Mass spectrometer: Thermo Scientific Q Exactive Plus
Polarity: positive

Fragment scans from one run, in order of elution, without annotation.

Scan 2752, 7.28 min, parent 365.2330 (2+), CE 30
x=59.050 y=5; x=73.029 y=11; x=80.055 y=8; x=87.044 y=100; x=88.047 y=6; x=89.060 y=61; x=102.068 y=5; x=107.049 y=4; x=113.060 y=6; x=131.070 y=6; x=133.086 y=24; x=177.112 y=11; x=221.138 y=6; x=250.659 y=4; x=339.204 y=5; x=347.714 y=10; x=348.215 y=6

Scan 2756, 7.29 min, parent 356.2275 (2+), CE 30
x=59.050 y=6; x=68.531 y=6; x=87.044 y=100; x=89.060 y=17; x=97.424 y=5; x=101.060 y=10; x=103.039 y=4; x=133.086 y=12; x=339.201 y=14

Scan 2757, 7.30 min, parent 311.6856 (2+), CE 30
x=59.050 y=12; x=67.817 y=20; x=67.821 y=8; x=73.029 y=21; x=80.055 y=11; x=85.028 y=43; x=87.044 y=49; x=89.060 y=100; x=97.424 y=17; x=102.068 y=7; x=103.039 y=31; x=103.075 y=4; x=107.070 y=6; x=109.057 y=9; x=117.055 y=14; x=129.054 y=5; x=131.070 y=12; x=133.086 y=47; x=147.065 y=8; x=162.088 y=7; x=177.112 y=20; x=184.102 y=6; x=191.092 y=4; x=228.128 y=5; x=235.117 y=6; x=434.268 y=4

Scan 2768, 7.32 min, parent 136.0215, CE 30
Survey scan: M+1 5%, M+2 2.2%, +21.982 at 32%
x=62.022 y=34; x=89.043 y=30; x=90.575 y=30; x=90.754 y=33; x=97.422 y=34; x=136.022 y=100

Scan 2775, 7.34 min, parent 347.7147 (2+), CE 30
x=73.029 y=9; x=80.055 y=7; x=87.044 y=100; x=89.060 y=61; x=102.067 y=5; x=113.060 y=7; x=121.065 y=7; x=131.070 y=8; x=133.086 y=27; x=177.112 y=13; x=302.138 y=9; x=311.102 y=7; x=329.112 y=13

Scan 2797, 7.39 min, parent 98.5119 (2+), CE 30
x=55.055 y=9; x=57.935 y=11; x=67.797 y=40; x=70.066 y=12; x=72.938 y=9; x=73.168 y=5; x=79.054 y=28; x=81.070 y=100; x=87.004 y=15; x=90.948 y=7; x=113.964 y=12; x=131.974 y=12

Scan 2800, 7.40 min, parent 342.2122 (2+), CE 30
x=53.445 y=5; x=59.050 y=30; x=62.462 y=5; x=70.066 y=7; x=72.834 y=6; x=73.029 y=9; x=87.044 y=65; x=89.060 y=100; x=92.820 y=6; x=103.039 y=55; x=103.075 y=6; x=109.057 y=11; x=131.070 y=16; x=133.086 y=71; x=147.065 y=7; x=153.083 y=11; x=175.097 y=7; x=177.112 y=17; x=184.098 y=5; x=197.110 y=7; x=199.125 y=7; x=214.088 y=5; x=221.138 y=7; x=228.127 y=6; x=272.153 y=7; x=316.180 y=57; x=325.187 y=12; x=330.774 y=6

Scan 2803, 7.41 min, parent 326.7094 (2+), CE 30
x=58.042 y=4; x=73.029 y=17; x=80.055 y=14; x=87.044 y=8; x=89.060 y=100; x=98.984 y=7; x=102.067 y=12; x=124.080 y=7; x=133.086 y=51; x=155.099 y=8; x=177.112 y=22; x=199.125 y=7; x=221.138 y=7; x=318.196 y=4

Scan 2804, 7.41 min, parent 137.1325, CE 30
x=70.754 y=79; x=80.784 y=70; x=97.423 y=100

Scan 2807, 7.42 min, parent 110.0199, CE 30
x=77.857 y=100; x=95.989 y=79; x=97.425 y=88; x=99.390 y=81

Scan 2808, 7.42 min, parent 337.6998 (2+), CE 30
x=59.050 y=8; x=67.016 y=6; x=87.044 y=22; x=89.060 y=100; x=90.063 y=10; x=97.421 y=19; x=97.428 y=10; x=133.086 y=49; x=134.060 y=12; x=134.089 y=8; x=144.077 y=17; x=166.089 y=17; x=177.113 y=12; x=188.103 y=17; x=198.022 y=14; x=210.115 y=11; x=214.108 y=8; x=222.770 y=6; x=254.141 y=7; x=329.188 y=11; x=437.237 y=16; x=461.941 y=7; x=481.261 y=49; x=525.288 y=54; x=526.290 y=8; x=569.313 y=20; x=657.365 y=10; x=658.377 y=8

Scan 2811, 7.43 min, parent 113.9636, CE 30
x=55.807 y=71; x=70.031 y=83; x=95.780 y=55; x=97.425 y=100; x=109.504 y=62

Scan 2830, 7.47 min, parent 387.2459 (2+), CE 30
x=59.050 y=5; x=67.840 y=18; x=73.029 y=13; x=80.055 y=6; x=87.044 y=100; x=89.060 y=58; x=90.063 y=4; x=97.426 y=10; x=102.068 y=6; x=113.059 y=6; x=131.070 y=9; x=133.086 y=28; x=175.096 y=4; x=177.112 y=12; x=221.138 y=5; x=228.644 y=7; x=369.726 y=10

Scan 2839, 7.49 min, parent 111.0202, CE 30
x=57.876 y=59; x=59.226 y=67; x=69.482 y=73; x=69.485 y=100; x=97.422 y=88

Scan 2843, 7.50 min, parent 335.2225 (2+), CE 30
x=73.029 y=15; x=80.055 y=13; x=84.081 y=4; x=87.044 y=9; x=89.060 y=100; x=90.063 y=4; x=102.068 y=11; x=124.080 y=6; x=133.086 y=55; x=155.099 y=9; x=177.112 y=26; x=189.040 y=6; x=199.125 y=11; x=221.139 y=9; x=255.065 y=25; x=318.196 y=31; x=318.697 y=6; x=415.253 y=6; x=459.280 y=8; x=503.307 y=6

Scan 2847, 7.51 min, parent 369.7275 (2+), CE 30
x=59.050 y=10; x=73.029 y=12; x=80.055 y=4; x=87.044 y=100; x=89.060 y=70; x=101.060 y=6; x=131.070 y=6; x=133.086 y=29; x=177.112 y=10; x=199.125 y=4; x=221.139 y=6

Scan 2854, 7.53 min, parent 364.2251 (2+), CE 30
x=59.050 y=13; x=63.781 y=6; x=68.941 y=13; x=70.066 y=7; x=73.029 y=16; x=82.858 y=7; x=87.044 y=66; x=89.060 y=100; x=97.422 y=12; x=103.039 y=70; x=103.075 y=9; x=107.049 y=9; x=109.057 y=14; x=129.055 y=10; x=131.070 y=10; x=133.086 y=67; x=177.112 y=23; x=182.617 y=6; x=191.090 y=9; x=199.125 y=14; x=201.392 y=7; x=221.139 y=12; x=228.125 y=7; x=338.192 y=44; x=338.695 y=11; x=347.196 y=7; x=405.423 y=7; x=466.224 y=7

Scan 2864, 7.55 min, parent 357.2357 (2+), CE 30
x=58.042 y=4; x=73.029 y=18; x=80.055 y=14; x=87.044 y=8; x=89.060 y=100; x=102.067 y=12; x=124.080 y=7; x=133.086 y=56; x=155.099 y=6; x=177.112 y=24; x=199.125 y=13; x=221.138 y=14; x=243.152 y=6; x=340.209 y=39; x=340.711 y=12; x=459.279 y=4; x=503.306 y=5

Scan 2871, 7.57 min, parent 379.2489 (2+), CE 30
x=73.029 y=15; x=80.054 y=8; x=84.081 y=5; x=86.097 y=6; x=87.044 y=20; x=89.060 y=100; x=102.068 y=10; x=123.044 y=5; x=133.086 y=69; x=146.094 y=4; x=149.060 y=18; x=152.064 y=4; x=175.075 y=14; x=177.111 y=26; x=181.049 y=5; x=199.124 y=8; x=203.587 y=4; x=221.139 y=16; x=235.097 y=19; x=243.151 y=10; x=245.115 y=4; x=295.719 y=5; x=327.124 y=4; x=340.209 y=32; x=340.709 y=5; x=362.222 y=33; x=362.725 y=12; x=386.313 y=5

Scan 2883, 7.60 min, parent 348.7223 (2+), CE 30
x=58.042 y=5; x=73.029 y=19; x=80.055 y=14; x=87.044 y=8; x=89.060 y=100; x=102.067 y=13; x=124.081 y=6; x=133.086 y=55; x=155.099 y=8; x=177.112 y=25; x=199.125 y=12; x=221.138 y=10; x=340.209 y=8

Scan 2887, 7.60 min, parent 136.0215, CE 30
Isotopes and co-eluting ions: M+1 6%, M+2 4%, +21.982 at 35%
x=51.956 y=24; x=63.210 y=25; x=64.453 y=28; x=67.127 y=28; x=73.815 y=26; x=87.034 y=27; x=118.594 y=24; x=136.021 y=100

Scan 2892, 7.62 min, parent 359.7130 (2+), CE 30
x=68.309 y=13; x=86.097 y=6; x=87.044 y=12; x=89.060 y=100; x=90.063 y=9; x=97.425 y=9; x=133.086 y=46; x=134.089 y=4; x=144.077 y=8; x=166.090 y=17; x=177.112 y=10; x=186.603 y=5; x=188.103 y=17; x=188.605 y=4; x=210.116 y=17; x=210.618 y=4; x=232.129 y=10; x=283.178 y=5; x=342.216 y=5; x=351.200 y=18; x=351.701 y=9; x=437.235 y=5; x=481.263 y=22; x=525.288 y=36; x=526.289 y=9; x=569.316 y=33; x=570.317 y=7; x=613.336 y=10

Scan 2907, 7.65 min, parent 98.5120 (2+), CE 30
x=50.641 y=6; x=54.526 y=5; x=55.055 y=11; x=56.050 y=6; x=56.943 y=6; x=57.935 y=13; x=66.405 y=5; x=68.158 y=28; x=70.066 y=15; x=71.050 y=6; x=72.095 y=5; x=72.627 y=5; x=72.937 y=16; x=79.054 y=26; x=81.070 y=100; x=86.120 y=5; x=87.004 y=22; x=90.947 y=6; x=97.009 y=6; x=113.963 y=16; x=131.974 y=11

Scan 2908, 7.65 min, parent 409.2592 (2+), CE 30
x=73.029 y=9; x=80.055 y=7; x=87.044 y=100; x=89.060 y=56; x=97.424 y=10; x=102.067 y=5; x=131.070 y=9; x=133.086 y=28; x=175.096 y=4; x=177.112 y=13; x=199.125 y=5; x=221.138 y=6; x=228.644 y=5; x=250.657 y=4; x=383.227 y=6; x=391.740 y=18; x=392.240 y=7

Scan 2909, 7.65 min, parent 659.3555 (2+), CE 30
x=102.055 y=6; x=120.080 y=9; x=129.102 y=20; x=131.081 y=6; x=147.076 y=11; x=157.061 y=28; x=157.097 y=6; x=159.076 y=8; x=175.071 y=14; x=181.097 y=7; x=185.092 y=6; x=226.155 y=26; x=228.098 y=28; x=229.155 y=100; x=230.158 y=7; x=246.108 y=8; x=268.129 y=9; x=315.129 y=9; x=333.140 y=18; x=376.222 y=8; x=472.293 y=7; x=493.287 y=11; x=650.349 y=7; x=659.356 y=97; x=985.570 y=18; x=986.574 y=8; x=1089.557 y=30; x=1090.558 y=13

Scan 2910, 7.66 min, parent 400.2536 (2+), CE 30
x=59.050 y=8; x=68.482 y=5; x=87.044 y=100; x=89.060 y=26; x=101.060 y=14; x=103.039 y=6; x=131.070 y=5; x=133.086 y=11; x=177.112 y=6; x=219.123 y=7; x=383.227 y=15; x=400.254 y=5

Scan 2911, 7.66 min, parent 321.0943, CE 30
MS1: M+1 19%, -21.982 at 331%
x=70.065 y=2; x=179.921 y=2; x=285.122 y=3; x=321.094 y=100

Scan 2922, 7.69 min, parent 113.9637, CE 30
x=62.399 y=93; x=72.288 y=100; x=82.860 y=98

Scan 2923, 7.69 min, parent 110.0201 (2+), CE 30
x=56.832 y=11; x=57.985 y=13; x=67.797 y=100; x=73.029 y=11; x=78.975 y=14; x=97.040 y=14; x=97.421 y=41; x=97.427 y=30; x=97.568 y=16; x=98.015 y=12; x=209.640 y=15; x=219.991 y=13

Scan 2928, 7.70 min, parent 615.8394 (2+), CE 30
x=97.425 y=8; x=120.081 y=12; x=129.102 y=15; x=131.081 y=26; x=157.097 y=7; x=159.076 y=27; x=171.112 y=5; x=185.092 y=8; x=199.107 y=5; x=226.155 y=24; x=229.132 y=5; x=229.155 y=100; x=230.157 y=7; x=246.108 y=11; x=376.225 y=8; x=472.291 y=7; x=493.290 y=44; x=493.789 y=12; x=527.799 y=9; x=536.805 y=25; x=537.307 y=7; x=550.289 y=6; x=606.834 y=8; x=615.840 y=43; x=700.443 y=6; x=985.567 y=9; x=1002.528 y=31; x=1003.518 y=12

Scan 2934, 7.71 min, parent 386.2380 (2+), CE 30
x=59.050 y=23; x=67.877 y=24; x=73.029 y=11; x=87.044 y=61; x=89.060 y=100; x=97.421 y=8; x=97.427 y=8; x=102.067 y=10; x=103.039 y=51; x=103.075 y=9; x=107.070 y=6; x=109.057 y=8; x=117.091 y=7; x=129.054 y=6; x=131.070 y=11; x=133.086 y=57; x=147.065 y=8; x=177.112 y=27; x=191.091 y=6; x=199.125 y=8; x=221.138 y=13; x=243.152 y=11; x=360.207 y=36; x=360.708 y=14; x=368.721 y=17; x=369.211 y=8; x=369.250 y=6; x=772.136 y=6

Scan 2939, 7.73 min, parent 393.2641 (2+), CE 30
x=69.677 y=4; x=71.086 y=5; x=73.029 y=7; x=80.055 y=6; x=87.044 y=30; x=89.060 y=100; x=90.063 y=4; x=97.425 y=5; x=102.068 y=6; x=103.039 y=9; x=107.070 y=4; x=133.086 y=58; x=149.024 y=13; x=150.027 y=8; x=151.028 y=6; x=155.099 y=4; x=175.097 y=5; x=177.112 y=21; x=221.138 y=9; x=289.136 y=4; x=723.433 y=11; x=740.462 y=9

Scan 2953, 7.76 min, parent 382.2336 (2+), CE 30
x=59.050 y=7; x=68.208 y=16; x=73.065 y=5; x=87.044 y=42; x=89.060 y=72; x=97.424 y=17; x=101.059 y=21; x=102.068 y=6; x=131.071 y=7; x=133.086 y=30; x=164.070 y=37; x=164.614 y=5; x=177.112 y=11; x=182.081 y=100; x=184.719 y=5; x=197.111 y=5; x=221.138 y=6; x=337.174 y=8; x=367.978 y=5; x=373.213 y=16; x=373.716 y=7; x=404.547 y=5; x=481.261 y=5; x=525.288 y=9; x=569.312 y=10; x=570.325 y=8; x=613.338 y=15; x=614.338 y=5

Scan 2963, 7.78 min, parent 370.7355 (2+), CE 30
x=58.042 y=5; x=73.029 y=18; x=80.055 y=14; x=87.044 y=9; x=89.060 y=100; x=102.067 y=11; x=124.081 y=7; x=133.086 y=54; x=155.099 y=7; x=177.112 y=24; x=199.125 y=12; x=221.138 y=14; x=243.152 y=4; x=362.222 y=10

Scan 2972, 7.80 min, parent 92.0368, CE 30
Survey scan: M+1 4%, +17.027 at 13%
x=52.019 y=32; x=68.095 y=100; x=68.099 y=79; x=89.002 y=69

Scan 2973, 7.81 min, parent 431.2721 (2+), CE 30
x=67.900 y=16; x=73.029 y=10; x=73.065 y=5; x=80.055 y=6; x=87.044 y=100; x=88.047 y=5; x=89.060 y=75; x=97.425 y=9; x=102.068 y=4; x=113.060 y=5; x=117.091 y=4; x=131.070 y=8; x=133.086 y=38; x=177.112 y=13; x=221.139 y=5; x=228.644 y=8; x=229.651 y=4; x=413.754 y=16; x=414.258 y=7

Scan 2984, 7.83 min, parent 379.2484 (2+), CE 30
x=73.029 y=17; x=80.055 y=14; x=87.044 y=10; x=89.060 y=100; x=102.067 y=12; x=124.081 y=6; x=133.086 y=52; x=155.099 y=5; x=177.112 y=19; x=199.125 y=10; x=221.139 y=14; x=243.151 y=7; x=362.222 y=40; x=362.724 y=14; x=370.735 y=4

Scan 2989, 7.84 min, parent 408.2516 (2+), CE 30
x=59.050 y=7; x=72.543 y=5; x=73.029 y=14; x=73.065 y=7; x=80.055 y=8; x=87.044 y=73; x=89.060 y=100; x=90.063 y=7; x=102.068 y=7; x=103.039 y=57; x=105.153 y=6; x=109.057 y=8; x=124.081 y=6; x=131.070 y=17; x=133.086 y=48; x=155.098 y=5; x=175.096 y=6; x=177.112 y=17; x=199.126 y=10; x=221.138 y=15; x=229.651 y=8; x=243.151 y=6; x=368.720 y=7; x=382.218 y=12; x=390.735 y=12; x=391.227 y=11; x=399.737 y=9; x=666.513 y=6

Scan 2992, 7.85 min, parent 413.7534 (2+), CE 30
x=59.050 y=14; x=73.029 y=9; x=87.044 y=100; x=89.060 y=65; x=101.059 y=5; x=117.091 y=5; x=131.070 y=9; x=133.086 y=36; x=177.112 y=10; x=199.125 y=5; x=221.138 y=5; x=239.148 y=6

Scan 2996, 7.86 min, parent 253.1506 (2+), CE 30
x=60.081 y=28; x=67.055 y=16; x=68.203 y=14; x=68.207 y=19; x=69.070 y=32; x=81.070 y=36; x=85.029 y=100; x=92.050 y=17; x=93.070 y=15; x=95.085 y=41; x=97.424 y=17; x=98.984 y=64; x=99.055 y=19; x=107.086 y=14; x=108.044 y=27; x=109.101 y=34; x=121.065 y=30; x=121.101 y=15; x=122.027 y=30; x=155.604 y=41; x=156.011 y=84; x=162.612 y=64; x=163.114 y=19; x=183.636 y=38; x=188.082 y=15; x=217.122 y=28; x=258.170 y=16; x=384.274 y=27

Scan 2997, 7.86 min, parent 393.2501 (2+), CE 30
x=58.042 y=5; x=73.029 y=15; x=80.055 y=10; x=87.044 y=20; x=89.060 y=100; x=90.063 y=4; x=102.068 y=9; x=103.039 y=9; x=124.081 y=6; x=133.086 y=53; x=155.099 y=8; x=177.112 y=24; x=199.125 y=12; x=221.138 y=14; x=367.196 y=4; x=384.234 y=7

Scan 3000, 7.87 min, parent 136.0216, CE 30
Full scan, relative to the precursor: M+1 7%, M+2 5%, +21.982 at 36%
x=63.893 y=29; x=70.032 y=29; x=70.993 y=32; x=116.001 y=27; x=136.021 y=100

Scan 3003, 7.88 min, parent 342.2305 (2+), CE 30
x=59.050 y=10; x=68.247 y=26; x=69.954 y=5; x=73.029 y=23; x=80.055 y=13; x=87.044 y=13; x=89.060 y=100; x=97.422 y=17; x=102.068 y=17; x=124.081 y=11; x=133.086 y=63; x=144.182 y=6; x=155.099 y=7; x=177.112 y=35; x=179.380 y=6; x=193.049 y=46; x=199.125 y=23; x=199.626 y=10; x=205.879 y=6; x=221.138 y=16; x=228.620 y=6; x=243.150 y=9; x=282.145 y=6; x=296.183 y=12; x=296.686 y=11; x=325.204 y=15; x=325.706 y=11; x=490.432 y=6

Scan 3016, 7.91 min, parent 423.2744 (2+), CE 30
x=73.029 y=14; x=80.055 y=11; x=87.044 y=24; x=89.060 y=100; x=102.067 y=10; x=133.086 y=55; x=155.099 y=6; x=177.112 y=22; x=180.102 y=5; x=199.125 y=8; x=221.138 y=15; x=243.151 y=6; x=384.235 y=21; x=384.738 y=8; x=392.750 y=5; x=406.248 y=17

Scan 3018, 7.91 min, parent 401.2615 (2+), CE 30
x=73.029 y=16; x=80.055 y=14; x=87.044 y=10; x=89.060 y=100; x=102.067 y=13; x=124.081 y=6; x=133.086 y=58; x=155.099 y=6; x=177.112 y=24; x=199.125 y=11; x=221.138 y=16; x=243.151 y=9; x=265.165 y=4; x=384.235 y=35; x=384.737 y=13; x=392.748 y=7

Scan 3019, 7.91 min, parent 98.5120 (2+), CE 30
x=55.055 y=10; x=56.050 y=7; x=56.943 y=6; x=57.935 y=9; x=68.182 y=24; x=68.186 y=13; x=70.066 y=11; x=71.049 y=11; x=72.938 y=15; x=76.967 y=5; x=79.054 y=40; x=81.070 y=100; x=87.004 y=21; x=88.004 y=9; x=96.009 y=8; x=113.964 y=13; x=125.774 y=6; x=131.974 y=9; x=132.495 y=7; x=151.103 y=7; x=152.618 y=8; x=155.288 y=6; x=176.275 y=7

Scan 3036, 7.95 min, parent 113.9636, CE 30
x=70.515 y=100; x=81.647 y=61; x=99.796 y=65

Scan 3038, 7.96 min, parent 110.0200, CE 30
x=50.275 y=18; x=58.335 y=18; x=68.174 y=100; x=79.029 y=19; x=81.610 y=20; x=87.799 y=18; x=97.425 y=60; x=99.334 y=18

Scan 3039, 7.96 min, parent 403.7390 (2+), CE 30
x=67.016 y=7; x=70.066 y=6; x=87.044 y=13; x=89.060 y=100; x=90.063 y=9; x=97.422 y=14; x=133.086 y=53; x=144.077 y=7; x=166.090 y=12; x=177.112 y=18; x=188.103 y=10; x=210.117 y=16; x=221.138 y=5; x=232.129 y=11; x=254.142 y=9; x=313.071 y=6; x=367.081 y=7; x=386.242 y=11; x=395.226 y=24; x=395.730 y=6; x=481.263 y=7; x=525.287 y=14; x=569.313 y=23; x=570.316 y=5; x=613.340 y=27; x=614.339 y=6; x=657.367 y=19; x=658.365 y=6

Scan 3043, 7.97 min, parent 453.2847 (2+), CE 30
x=68.318 y=4; x=68.322 y=4; x=73.029 y=11; x=80.055 y=5; x=87.044 y=100; x=89.060 y=72; x=97.426 y=5; x=102.068 y=6; x=113.060 y=5; x=131.070 y=8; x=133.086 y=39; x=177.112 y=17; x=221.139 y=5; x=228.644 y=5; x=243.151 y=5; x=250.657 y=7; x=251.664 y=4; x=272.669 y=5; x=435.766 y=12; x=436.269 y=7

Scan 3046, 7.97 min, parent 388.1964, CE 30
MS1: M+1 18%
x=53.064 y=34; x=57.072 y=37; x=89.060 y=100; x=103.039 y=46; x=133.086 y=40; x=237.076 y=53; x=271.058 y=44; x=388.197 y=73
